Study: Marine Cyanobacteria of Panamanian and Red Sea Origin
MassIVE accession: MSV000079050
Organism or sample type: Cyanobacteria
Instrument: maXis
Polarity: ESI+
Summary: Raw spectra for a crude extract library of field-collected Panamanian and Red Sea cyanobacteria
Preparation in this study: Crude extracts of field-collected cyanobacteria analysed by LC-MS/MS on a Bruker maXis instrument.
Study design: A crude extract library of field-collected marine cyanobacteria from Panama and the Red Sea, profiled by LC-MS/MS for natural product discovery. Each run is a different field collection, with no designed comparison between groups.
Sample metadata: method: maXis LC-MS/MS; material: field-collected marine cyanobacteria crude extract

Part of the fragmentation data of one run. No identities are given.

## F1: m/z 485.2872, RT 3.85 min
(71.0844;0.394) (150.0952;0.703) (199.1435;0.503) (249.8060;0.432) (337.2449;0.845) (356.0404;0.394) (393.1236;0.516) (412.1743;0.387) (412.2872;0.522) (413.2762;0.432) (414.2784;0.400) (430.2963;0.490) (448.3036;1.000) (449.3033;0.522) (466.3116;0.594) (467.3277;0.793) (470.2921;0.445) (476.7873;0.445).

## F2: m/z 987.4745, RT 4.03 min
(254.1056;0.102) (420.1969;0.065) (430.2869;0.050) (488.2961;0.062) (501.2174;0.058) (504.2697;0.106) (505.2664;0.056) (520.2238;0.088) (521.2667;0.053) (709.4648;0.077) (943.4391;0.164) (969.4784;0.125) (970.4559;0.056) (985.4622;0.326) (987.4750;1.000).

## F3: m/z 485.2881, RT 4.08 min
(107.0848;0.250) (199.1485;0.224) (213.1600;0.202) (255.1658;0.248) (319.2431;0.401) (337.2550;0.341) (338.2532;0.289) (412.2821;1.000) (413.2852;0.404) (430.2950;0.546) (431.2938;0.243) (449.3080;0.255) (466.3135;0.776) (467.3195;0.197) (470.2842;0.406) (476.2884;0.308) (483.2564;0.221) (485.2894;0.582).

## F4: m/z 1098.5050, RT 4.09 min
(211.1505;0.198) (337.2515;0.151) (411.1868;0.157) (484.2557;0.179) (734.3899;0.151) (936.2639;0.201) (939.4365;0.141) (951.4459;0.129) (967.4421;0.455) (968.4643;0.163) (969.4567;0.404) (970.4664;0.332) (1060.5363;0.163) (1061.5476;0.241) (1082.5233;0.141) (1098.5132;1.000).

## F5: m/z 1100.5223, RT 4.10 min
(215.1166;0.028) (280.1227;0.034) (420.1847;0.025) (503.6900;0.027) (504.2676;0.035) (509.6983;0.028) (951.4834;0.034) (967.4318;0.034) (968.4267;0.030) (969.4686;0.175) (970.4689;0.185) (970.6339;0.029) (971.4659;0.051) (1060.5360;0.036) (1084.1248;0.028) (1085.9591;0.030) (1098.5114;0.119) (1100.5270;1.000).

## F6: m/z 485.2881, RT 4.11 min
(213.1637;0.294) (227.1362;0.194) (293.2279;0.210) (319.2369;0.220) (320.2453;0.188) (337.2526;0.846) (338.2565;0.199) (412.2840;0.920) (413.2818;0.371) (430.2940;0.552) (431.3108;0.507) (448.3036;0.626) (466.3141;1.000) (467.3182;0.210) (470.2874;0.323) (480.2479;0.183) (483.2520;0.239) (485.2901;0.682).

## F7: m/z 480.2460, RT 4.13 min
(128.1081;0.336) (150.0910;1.000) (151.0925;0.225) (156.1007;0.474) (170.0957;0.285) (215.1156;0.202) (224.0992;0.248) (268.1310;0.364) (298.1563;0.217) (337.2547;0.243) (377.7089;0.646) (378.2108;0.599) (391.7075;0.455) (392.2068;0.197) (412.2864;0.302) (430.3009;0.234) (466.3139;0.354) (480.2458;0.323).

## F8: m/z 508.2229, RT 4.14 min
(150.0889;0.146) (242.0157;0.105) (253.1049;0.082) (265.1449;0.078) (287.0876;0.060) (299.0786;0.077) (308.1278;0.132) (339.6504;0.063) (347.1467;0.091) (412.7037;0.063) (471.2451;0.061) (486.1754;0.063) (491.1936;0.066) (493.1969;0.070) (500.0193;0.063) (502.2069;0.087) (505.2671;0.062) (508.2270;1.000).

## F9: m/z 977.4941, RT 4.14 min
(150.0910;0.324) (151.0963;0.086) (187.1216;0.189) (215.1182;0.308) (243.1121;0.598) (244.1160;0.161) (268.1289;0.135) (295.1635;0.113) (326.1522;0.119) (420.1912;0.498) (421.1943;0.124) (423.2265;0.086) (508.2251;0.127) (508.7223;0.093) (510.2831;0.100) (959.4853;1.000) (960.4910;0.533) (961.4923;0.263).

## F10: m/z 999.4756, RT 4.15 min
(412.2848;0.028) (445.2112;0.024) (488.3033;0.025) (508.2260;0.029) (508.7253;0.026) (635.2607;0.026) (660.3029;0.053) (723.3255;0.031) (750.3405;0.029) (882.4030;0.028) (883.3975;0.039) (955.4484;0.038) (956.4495;0.090) (981.4754;0.047) (982.4649;0.033) (996.4799;0.033) (997.4597;0.030) (999.4788;1.000).

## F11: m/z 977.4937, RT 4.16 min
(150.0892;0.457) (215.1177;0.310) (243.1115;0.443) (244.1137;0.159) (257.1559;0.130) (268.1284;0.120) (295.1697;0.229) (420.1904;0.361) (423.2200;0.103) (474.2659;0.099) (488.3020;0.151) (508.2367;0.203) (510.2743;0.205) (516.2209;0.102) (959.4895;1.000) (960.4897;0.448) (961.4989;0.189) (975.5663;0.100).

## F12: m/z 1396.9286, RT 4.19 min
(337.2504;0.040) (412.2834;0.386) (413.2869;0.121) (414.2888;0.042) (430.2935;0.990) (431.2983;0.215) (432.3043;0.028) (448.3047;0.548) (449.3085;0.191) (466.3163;1.000) (467.3182;0.520) (468.3219;0.088) (931.6238;0.727) (932.6250;0.546) (933.6331;0.229) (934.6240;0.094) (967.6002;0.030) (1396.9281;0.062).

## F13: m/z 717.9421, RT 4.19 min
(337.2545;0.629) (412.2824;0.628) (413.2853;0.173) (414.2913;0.117) (430.2957;0.380) (431.2961;0.138) (448.3061;0.302) (449.3089;0.115) (466.3173;0.752) (467.3143;0.146) (485.7939;0.119) (486.3090;0.116) (488.3016;0.096) (504.2672;1.000) (505.2703;0.299) (522.2707;0.133) (523.2783;0.148) (717.9420;0.409).

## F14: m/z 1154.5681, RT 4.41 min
(243.1080;0.043) (420.1887;0.066) (421.2002;0.043) (436.2377;0.078) (503.2708;0.062) (683.1316;0.067) (963.4490;0.063) (981.4644;0.119) (982.4649;0.086) (983.4791;0.067) (1057.4509;0.053) (1138.5736;0.047) (1154.5795;1.000).

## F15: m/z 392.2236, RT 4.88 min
(97.0097;0.131) (99.0409;0.107) (106.0695;0.120) (107.0483;0.110) (120.0584;0.117) (125.0288;0.130) (131.0826;0.115) (137.0437;0.186) (138.0383;0.115) (142.0704;0.108) (149.0234;0.193) (161.0975;0.192) (166.0653;0.191) (193.0652;0.103) (194.1018;0.119) (342.1891;0.123) (374.2107;0.280) (392.2233;1.000).

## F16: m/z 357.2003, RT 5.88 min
(106.0695;0.433) (107.0895;0.483) (119.0813;1.000) (130.0916;0.542) (140.0639;0.500) (152.0546;0.400) (166.0668;0.958) (180.0845;0.483) (234.1262;0.550) (260.1507;0.400) (270.1564;0.342) (274.1706;0.525) (275.2030;0.500) (276.1706;0.508) (293.1340;0.475) (328.2058;0.333) (355.1708;0.583).

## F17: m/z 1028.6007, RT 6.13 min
(277.1399;0.030) (417.2386;0.025) (644.3593;0.026) (1028.6038;1.000).

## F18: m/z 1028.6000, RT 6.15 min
(212.1640;0.021) (644.3495;0.025) (653.4247;0.017) (661.5604;0.027) (818.8441;0.025) (1026.8173;0.027) (1028.6022;1.000).

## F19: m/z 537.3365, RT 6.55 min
(156.0717;0.134) (199.0954;0.086) (306.1187;0.067) (325.1587;0.045) (331.1698;0.051) (425.2169;0.067) (537.3392;1.000).

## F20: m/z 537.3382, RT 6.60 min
(124.0102;0.055) (186.0923;0.038) (193.1040;0.065) (203.0652;0.055) (265.0704;0.055) (331.1707;0.097) (391.7253;0.054) (393.6959;0.058) (402.2292;0.042) (526.8076;0.057) (537.3395;1.000).

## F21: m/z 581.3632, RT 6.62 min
(170.0908;0.064) (200.1023;0.047) (262.1515;0.087) (300.9562;0.071) (313.1848;0.070) (322.1028;0.074) (524.7830;0.080) (548.3504;0.063) (578.4152;0.042) (581.3655;1.000).

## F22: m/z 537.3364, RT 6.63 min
(111.0462;0.070) (187.0843;0.065) (199.0989;0.057) (424.2295;0.075) (537.3386;1.000).

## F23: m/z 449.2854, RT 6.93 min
(127.0450;0.023) (156.0730;0.033) (186.0862;0.016) (235.0803;0.016) (243.1175;0.012) (243.1585;0.022) (283.1014;0.020) (334.9930;0.019) (337.1634;0.043) (338.1695;0.019) (351.1865;0.012) (357.7687;0.023) (377.1841;0.021) (446.2433;0.019) (447.2513;0.023) (447.4113;0.029) (449.2874;1.000).

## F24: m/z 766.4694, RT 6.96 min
(351.1888;0.045) (371.1621;0.040) (407.1913;0.057) (420.9424;0.055) (476.3134;0.035) (493.2324;0.037) (709.1690;0.058) (766.4719;1.000).

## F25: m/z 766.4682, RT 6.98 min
(119.0924;0.046) (207.0984;0.052) (313.1449;0.031) (370.1647;0.065) (448.3171;0.054) (454.6516;0.043) (469.2376;0.037) (532.1718;0.043) (542.1187;0.043) (701.5529;0.069) (766.4732;1.000).

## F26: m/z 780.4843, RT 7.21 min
(219.1048;0.012) (267.9664;0.013) (299.2411;0.015) (300.2440;0.010) (313.1532;0.009) (355.6802;0.013) (370.1764;0.029) (371.1798;0.013) (447.0664;0.012) (483.2625;0.026) (493.2483;0.037) (510.5291;0.012) (521.3846;0.013) (592.3863;0.012) (595.4107;0.012) (635.3689;0.011) (778.4689;0.056) (780.4866;1.000).

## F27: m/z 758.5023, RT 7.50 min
(100.1132;0.110) (101.1142;0.054) (111.1173;0.113) (134.0966;0.108) (139.1113;0.246) (140.1132;0.070) (171.1374;0.496) (172.1383;0.083) (191.1197;0.044) (266.2141;0.062) (270.2478;0.049) (291.1671;0.124) (298.2375;1.000) (299.2392;0.249) (300.2534;0.052) (398.7316;0.038) (629.4255;0.466) (630.4331;0.126).

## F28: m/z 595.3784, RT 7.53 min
(170.0945;0.081) (171.0623;0.054) (200.1033;0.043) (259.1173;0.047) (315.1960;0.032) (317.2014;0.048) (335.1151;0.038) (391.2493;0.048) (399.2313;0.039) (509.2606;0.036) (580.4457;0.054) (595.3804;1.000).

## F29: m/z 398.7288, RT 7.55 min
(121.0652;0.064) (121.1017;0.053) (147.1128;0.093) (261.1700;0.053) (270.1815;0.056) (271.1531;0.062) (284.1263;0.054) (301.1407;0.110) (302.1474;0.067) (313.1734;0.064) (318.1742;0.054) (318.6814;0.064) (322.6774;0.063) (382.7149;0.171) (383.2206;0.072) (383.7322;0.133) (397.2217;0.111) (398.7303;1.000).

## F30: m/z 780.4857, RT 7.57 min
(298.2354;0.007) (370.1731;0.016) (371.1711;0.006) (398.7280;0.005) (399.2294;0.008) (405.3074;0.006) (483.2574;0.013) (493.2431;0.011) (494.2428;0.006) (780.4883;1.000).
